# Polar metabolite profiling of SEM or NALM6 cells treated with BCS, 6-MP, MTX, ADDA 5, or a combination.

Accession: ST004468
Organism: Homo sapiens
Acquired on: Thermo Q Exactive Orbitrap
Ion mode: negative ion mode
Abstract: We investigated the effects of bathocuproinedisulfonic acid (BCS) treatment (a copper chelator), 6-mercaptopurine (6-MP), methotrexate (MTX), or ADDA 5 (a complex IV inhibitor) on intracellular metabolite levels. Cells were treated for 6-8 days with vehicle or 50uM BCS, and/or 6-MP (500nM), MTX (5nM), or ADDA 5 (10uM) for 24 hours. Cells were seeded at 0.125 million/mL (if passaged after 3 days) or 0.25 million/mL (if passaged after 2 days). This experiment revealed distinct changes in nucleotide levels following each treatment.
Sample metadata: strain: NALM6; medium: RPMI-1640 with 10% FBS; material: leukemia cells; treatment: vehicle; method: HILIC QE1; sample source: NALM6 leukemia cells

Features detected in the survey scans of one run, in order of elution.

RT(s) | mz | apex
668 | 133.014 | 1.2e6
668 | 115.004 | 8.7e5
671 | 306.986 | 1.4e6
671 | 255.233 | 5.6e5
671 | 335.063 | 5.4e5
672 | 129.019 | 5.7e6
672 | 147.030 | 5.5e6
672 | 105.019 | 2.8e6
672 | 111.009 | 2.3e6
672 | 101.024 | 1.8e6
672 | 118.999 | 1.4e6
672 | 99.009 | 1.3e6
672 | 88.004 | 1.2e6
672 | 117.019 | 1.1e6
672 | 87.009 | 9.6e5
672 | 166.015 | 5.7e5
676 | 220.940 | 9.5e6
676 | 175.025 | 7.5e6
676 | 307.012 | 7.2e6
676 | 306.986 | 4.1e6
676 | 235.010 | 3.9e6
676 | 298.917 | 2.7e6
676 | 578.960 | 1.8e6
676 | 289.001 | 1.8e6
676 | 306.015 | 1.7e6
676 | 335.017 | 1.6e6
676 | 335.063 | 1.4e6
676 | 257.982 | 1.3e6
676 | 313.005 | 1.3e6
676 | 304.996 | 1.2e6
676 | 517.998 | 1.0e6
676 | 366.971 | 9.3e5
676 | 427.054 | 9.2e5
676 | 409.044 | 8.6e5
676 | 406.044 | 8.4e5
676 | 505.989 | 8.4e5
676 | 231.015 | 7.7e5
676 | 255.233 | 7.5e5
676 | 304.012 | 7.0e5
676 | 263.022 | 6.8e5
676 | 364.991 | 6.1e5
676 | 286.002 | 6.1e5
676 | 288.950 | 5.8e5
676 | 424.055 | 5.6e5
676 | 382.966 | 5.3e5
676 | 288.005 | 5.2e5
676 | 233.011 | 5.2e5
676 | 322.972 | 4.9e5
684 | 165.041 | 3.7e6
684 | 129.019 | 2.5e6
684 | 220.940 | 9.6e5
684 | 425.039 | 7.7e5
686 | 216.015 | 8.6e6
686 | 135.030 | 6.0e6
686 | 147.030 | 5.4e6
686 | 204.999 | 4.2e6
686 | 96.960 | 3.9e6
686 | 145.014 | 3.2e6
686 | 133.014 | 3.1e6
686 | 209.030 | 2.8e6
686 | 105.019 | 2.8e6
686 | 124.017 | 2.2e6
686 | 101.024 | 2.1e6
686 | 116.983 | 2.0e6
686 | 207.015 | 1.9e6
686 | 99.009 | 1.7e6
686 | 163.025 | 1.3e6
686 | 80.965 | 1.3e6
686 | 96.970 | 1.3e6
686 | 87.009 | 1.3e6
686 | 235.010 | 1.2e6
686 | 186.004 | 1.2e6
686 | 75.009 | 1.2e6
686 | 88.004 | 1.2e6
686 | 89.024 | 1.1e6
686 | 117.019 | 1.1e6
686 | 118.999 | 1.0e6
686 | 129.031 | 7.3e5
686 | 166.015 | 6.9e5
686 | 169.014 | 6.6e5
686 | 85.030 | 6.5e5
686 | 89.991 | 6.4e5
686 | 127.999 | 5.7e5
686 | 142.015 | 5.4e5
686 | 161.009 | 5.3e5
686 | 85.004 | 5.1e5
686 | 188.020 | 4.9e5
687 | 128.035 | 6.1e6
687 | 123.009 | 3.4e6
687 | 125.024 | 1.7e6
687 | 110.025 | 1.1e6
687 | 136.040 | 9.2e5
687 | 126.020 | 5.6e5
687 | 172.958 | 5.0e5
689 | 482.962 | 9.2e6
689 | 127.004 | 2.9e6
689 | 138.020 | 2.4e6
689 | 306.986 | 2.3e6
689 | 182.010 | 2.1e6
689 | 402.996 | 1.7e6
689 | 115.004 | 1.4e6
689 | 257.982 | 9.0e5
689 | 366.971 | 8.2e5
689 | 255.233 | 7.7e5
689 | 611.113 | 7.7e5
689 | 335.063 | 7.7e5
689 | 415.956 | 7.6e5
689 | 134.047 | 7.3e5
689 | 505.989 | 6.2e5
689 | 109.041 | 5.2e5
689 | 137.036 | 5.1e5
689 | 364.991 | 4.9e5
692 | 306.986 | 1.3e6
694 | 123.009 | 1.6e6
699 | 106.996 | 4.5e6
699 | 338.989 | 9.1e5
699 | 270.992 | 8.8e5
699 | 396.961 | 5.9e5
700 | 101.025 | 1.3e6
700 | 173.009 | 9.2e5
702 | 481.978 | 7.6e5
704 | 174.017 | 7.3e5
704 | 73.017 | 7.1e5
704 | 103.004 | 5.1e5
709 | 116.983 | 8.2e6
709 | 175.025 | 4.5e6
709 | 207.015 | 2.0e6
709 | 163.025 | 1.4e6
709 | 173.009 | 1.2e6
709 | 153.990 | 1.2e6
709 | 199.991 | 1.0e6
709 | 153.989 | 8.4e5
709 | 270.992 | 7.9e5
709 | 229.977 | 6.5e5
709 | 85.030 | 6.1e5
709 | 247.010 | 6.0e5
709 | 76.970 | 5.5e5
709 | 118.999 | 5.3e5
710 | 110.991 | 3.5e6
710 | 111.009 | 2.9e6
710 | 101.024 | 2.5e6
710 | 99.009 | 1.6e6
710 | 80.965 | 1.6e6
710 | 89.025 | 1.5e6
710 | 96.970 | 1.4e6
710 | 88.004 | 1.3e6
710 | 87.009 | 1.1e6
710 | 85.004 | 5.8e5
710 | 98.025 | 5.2e5
710 | 83.025 | 4.9e5
714 | 138.986 | 1.1e6
714 | 135.986 | 6.3e5
715 | 147.030 | 5.2e6
715 | 110.991 | 3.3e6
715 | 105.019 | 3.1e6
715 | 152.989 | 2.2e6
715 | 169.992 | 1.8e6
715 | 127.004 | 1.7e6
715 | 122.991 | 1.6e6
715 | 117.019 | 1.2e6
715 | 168.984 | 8.8e5
715 | 166.015 | 7.5e5
715 | 122.025 | 6.8e5
715 | 151.994 | 5.3e5
717 | 213.982 | 8.7e6
717 | 394.965 | 8.3e6
717 | 216.015 | 3.7e6
717 | 108.992 | 1.4e6
717 | 209.030 | 1.2e6
717 | 75.009 | 1.1e6
717 | 198.986 | 9.5e5
717 | 129.031 | 9.1e5
717 | 458.903 | 9.0e5
717 | 229.977 | 7.4e5
717 | 337.042 | 6.4e5
717 | 95.980 | 6.1e5
717 | 319.031 | 5.3e5
717 | 172.025 | 5.2e5
727 | 306.986 | 1.2e6
727 | 257.982 | 7.4e5
730 | 105.019 | 1.9e6
730 | 111.009 | 1.6e6
730 | 101.025 | 1.5e6
730 | 115.004 | 8.5e5
730 | 129.031 | 8.1e5
732 | 128.035 | 4.6e6
732 | 306.986 | 4.4e6
732 | 169.992 | 2.6e6
732 | 138.020 | 2.4e6
732 | 127.004 | 2.3e6
732 | 335.017 | 2.2e6
732 | 182.010 | 1.9e6
732 | 257.982 | 1.8e6
732 | 458.903 | 1.5e6
732 | 199.008 | 1.5e6
732 | 364.991 | 1.5e6
732 | 145.014 | 1.5e6
732 | 172.025 | 1.1e6
732 | 165.041 | 1.0e6
732 | 136.041 | 8.9e5
732 | 255.233 | 7.7e5
732 | 366.971 | 7.7e5
732 | 125.025 | 7.6e5
732 | 110.025 | 7.5e5
732 | 134.047 | 7.2e5
732 | 122.025 | 6.5e5
732 | 474.898 | 6.5e5
732 | 335.063 | 6.4e5
732 | 172.958 | 6.3e5
732 | 139.994 | 5.9e5
732 | 138.986 | 5.8e5
732 | 383.986 | 5.7e5
732 | 126.020 | 5.5e5
732 | 517.998 | 4.9e5
735 | 335.017 | 6.7e5
736 | 99.009 | 7.0e5
736 | 117.019 | 6.1e5
741 | 216.015 | 1.7e6
741 | 315.995 | 1.4e6
741 | 111.009 | 1.3e6
741 | 166.015 | 6.6e5
743 | 257.982 | 8.0e5
746 | 394.966 | 8.5e6
746 | 135.030 | 2.8e6
746 | 361.042 | 2.6e6
746 | 335.017 | 1.0e6
746 | 315.995 | 9.2e5
746 | 521.984 | 8.7e5
746 | 337.042 | 6.9e5
748 | 154.015 | 6.8e6
748 | 128.035 | 3.2e6
748 | 175.025 | 2.7e6
748 | 306.986 | 1.6e6
748 | 127.004 | 1.4e6
748 | 138.020 | 1.2e6
748 | 257.982 | 9.1e5
748 | 364.991 | 5.1e5
748 | 172.958 | 5.0e5
753 | 105.019 | 1.3e6
753 | 335.017 | 1.1e6
753 | 315.995 | 5.1e5
753 | 155.000 | 5.1e5
758 | 315.995 | 7.1e5
759 | 154.015 | 8.0e6
759 | 394.966 | 7.0e6
759 | 347.026 | 1.8e6
759 | 306.986 | 1.4e6
759 | 361.042 | 8.9e5
764 | 116.983 | 4.8e6
766 | 189.004 | 2.3e6
766 | 347.026 | 2.0e6
766 | 187.966 | 1.6e6
766 | 306.986 | 1.4e6
766 | 106.996 | 1.2e6
766 | 101.025 | 7.5e5
766 | 257.982 | 6.2e5
766 | 155.018 | 6.2e5
767 | 394.966 | 7.0e6
768 | 128.035 | 3.1e6
768 | 335.017 | 9.2e5
773 | 335.017 | 1.2e6
773 | 361.042 | 9.5e5
773 | 229.977 | 6.6e5
773 | 117.019 | 6.3e5
773 | 124.017 | 5.9e5
774 | 397.017 | 5.0e5
774 | 153.997 | 8.6e6
774 | 129.020 | 3.7e6
774 | 147.030 | 3.4e6
774 | 127.004 | 3.2e6
774 | 145.014 | 2.3e6
774 | 111.009 | 2.1e6
774 | 187.966 | 2.0e6
774 | 101.025 | 1.9e6
774 | 191.020 | 1.8e6
774 | 99.009 | 1.5e6
774 | 110.025 | 8.2e5
774 | 166.015 | 7.3e5
774 | 115.004 | 7.1e5
774 | 163.025 | 5.5e5
776 | 394.965 | 8.5e6
776 | 306.986 | 1.9e6
776 | 257.982 | 1.1e6
776 | 364.991 | 6.3e5
776 | 255.233 | 6.0e5
776 | 366.971 | 5.7e5
776 | 134.047 | 5.0e5
776 | 337.042 | 4.9e5
779 | 335.017 | 9.9e5
779 | 347.026 | 6.2e5
779 | 337.042 | 5.3e5
779 | 229.977 | 5.1e5
781 | 135.030 | 7.0e6
781 | 257.982 | 3.6e6
781 | 306.986 | 3.2e6
781 | 364.991 | 1.5e6
781 | 245.972 | 1.4e6
781 | 165.041 | 1.2e6
781 | 123.999 | 8.6e5
781 | 423.023 | 7.4e5
781 | 138.986 | 5.9e5
781 | 304.996 | 5.6e5
781 | 146.046 | 5.1e5
781 | 407.028 | 5.0e5
786 | 394.966 | 9.1e6
786 | 175.025 | 6.7e6
786 | 213.982 | 5.2e6
786 | 199.008 | 2.8e6
786 | 127.004 | 2.1e6
786 | 306.986 | 1.6e6
786 | 335.017 | 1.2e6
787 | 124.017 | 7.2e5
791 | 394.966 | 9.2e6
791 | 94.981 | 5.0e6
791 | 175.025 | 4.1e6
791 | 147.030 | 3.1e6
791 | 129.019 | 3.1e6
791 | 105.019 | 2.1e6
791 | 169.992 | 1.7e6
791 | 306.986 | 1.7e6
791 | 138.020 | 1.7e6
791 | 182.010 | 1.6e6
791 | 335.017 | 1.4e6
791 | 111.009 | 1.2e6
791 | 101.025 | 1.2e6
791 | 115.004 | 1.2e6
791 | 172.958 | 1.0e6
791 | 99.009 | 9.6e5
791 | 110.025 | 9.2e5
791 | 136.040 | 7.9e5
791 | 88.004 | 7.9e5
791 | 229.977 | 7.8e5
791 | 75.009 | 7.7e5
791 | 257.982 | 6.8e5
791 | 117.019 | 6.8e5
791 | 337.042 | 6.1e5
791 | 199.983 | 5.9e5
791 | 366.971 | 5.8e5
791 | 185.987 | 5.3e5
791 | 166.015 | 5.1e5
791 | 163.025 | 4.9e5
792 | 289.021 | 1.5e6
798 | 335.017 | 6.8e5
799 | 320.063 | 7.6e6
799 | 302.052 | 4.9e6
799 | 240.052 | 7.9e5
799 | 216.052 | 7.1e5
799 | 342.045 | 7.0e5
805 | 320.063 | 5.9e6
805 | 106.996 | 9.2e5
805 | 101.025 | 8.6e5
807 | 153.997 | 8.2e6
807 | 213.982 | 4.7e6
807 | 302.052 | 3.7e6
807 | 289.021 | 2.9e6
807 | 306.986 | 2.7e6
807 | 335.017 | 1.8e6
807 | 169.992 | 1.7e6
807 | 138.020 | 1.7e6
807 | 127.004 | 1.4e6
807 | 123.999 | 9.9e5
807 | 240.052 | 9.9e5
807 | 172.958 | 9.5e5
807 | 229.977 | 7.8e5
807 | 185.987 | 6.8e5
807 | 154.947 | 5.9e5
807 | 165.041 | 5.7e5
807 | 257.982 | 5.2e5
807 | 123.009 | 5.0e5
807 | 342.045 | 5.0e5
807 | 382.966 | 4.9e5
814 | 94.981 | 4.1e6
814 | 191.020 | 1.3e6
814 | 111.009 | 1.0e6
814 | 99.009 | 8.5e5
814 | 88.004 | 8.0e5
815 | 394.966 | 8.0e6
815 | 306.986 | 1.5e6
815 | 335.017 | 1.3e6
815 | 136.040 | 8.2e5
822 | 101.025 | 8.5e5
822 | 80.965 | 8.4e5
823 | 147.030 | 4.1e6
823 | 129.019 | 3.7e6
823 | 105.019 | 2.4e6
823 | 88.004 | 1.1e6
823 | 75.009 | 9.3e5
823 | 117.019 | 8.5e5
823 | 129.031 | 7.5e5
823 | 83.025 | 6.0e5
823 | 98.025 | 5.5e5
823 | 163.025 | 5.5e5
823 | 74.025 | 4.9e5
825 | 111.009 | 1.4e6
825 | 319.013 | 1.2e6
825 | 166.015 | 1.0e6
825 | 229.977 | 8.1e5
825 | 347.026 | 7.3e5
825 | 251.016 | 6.5e5
827 | 154.015 | 8.2e6
